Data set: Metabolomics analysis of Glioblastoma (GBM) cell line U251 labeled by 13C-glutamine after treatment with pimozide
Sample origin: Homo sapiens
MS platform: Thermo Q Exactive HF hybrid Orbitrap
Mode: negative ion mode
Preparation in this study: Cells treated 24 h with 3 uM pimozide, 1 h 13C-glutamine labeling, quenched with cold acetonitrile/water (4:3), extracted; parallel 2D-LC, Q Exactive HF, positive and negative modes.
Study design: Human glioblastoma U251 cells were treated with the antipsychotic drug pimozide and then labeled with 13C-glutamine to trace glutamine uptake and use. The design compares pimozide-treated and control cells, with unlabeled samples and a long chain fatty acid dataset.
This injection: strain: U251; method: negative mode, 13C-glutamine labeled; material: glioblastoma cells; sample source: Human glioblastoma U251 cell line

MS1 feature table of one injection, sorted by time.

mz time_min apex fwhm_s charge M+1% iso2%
128.878 1.03 1.2e6 1 - - -
248.972 1.03 3.6e5 1 - - -
228.902 1.04 1.1e6 1 - - -
118.931 1.04 1.0e6 1 - - -
230.039 1.04 9.8e5 1 - - -
145.999 1.04 9.2e5 1 - - -
172.868 1.04 8.6e5 1 - - -
230.900 1.04 8.4e5 1 - - -
313.113 1.04 8.4e5 1 - - -
74.025 1.04 8.1e5 1 - - -
170.944 1.04 7.5e5 1 - - -
222.867 1.04 7.3e5 1 - - -
346.816 1.04 7.1e5 1 - - -
282.823 1.04 5.4e5 1 - - -
344.820 1.04 4.9e5 1 - - -
236.845 1.04 4.7e5 1 - - -
120.928 1.04 4.1e5 1 - - -
126.003 1.04 3.3e5 3 - - -
116.972 1.04 3.1e5 1 - - -
328.966 1.04 3.1e5 1 - - -
406.773 1.04 2.5e5 1 - - -
91.003 1.04 2.5e5 1 - - -
470.675 1.04 2.2e5 1 - - -
450.709 1.04 2.0e5 1 - - -
207.947 1.04 1.8e5 1 - - -
214.017 1.04 1.7e5 1 - - -
213.913 1.04 1.2e6 1 - - -
119.947 1.04 1.2e6 2 - - -
294.803 1.04 1.1e6 1 - - -
338.785 1.04 8.8e5 1 - - -
292.806 1.04 8.6e5 1 - - -
334.791 1.04 8.3e5 1 - - -
394.746 1.04 7.9e5 1 - - -
272.931 1.04 6.8e5 1 - - -
296.801 1.04 6.2e5 1 - - -
215.910 1.04 6.0e5 1 - - -
212.020 1.04 5.8e5 1 - - -
352.762 1.04 5.6e5 0 - - -
396.743 1.04 5.3e5 1 - - -
454.702 1.04 5.1e5 1 - - -
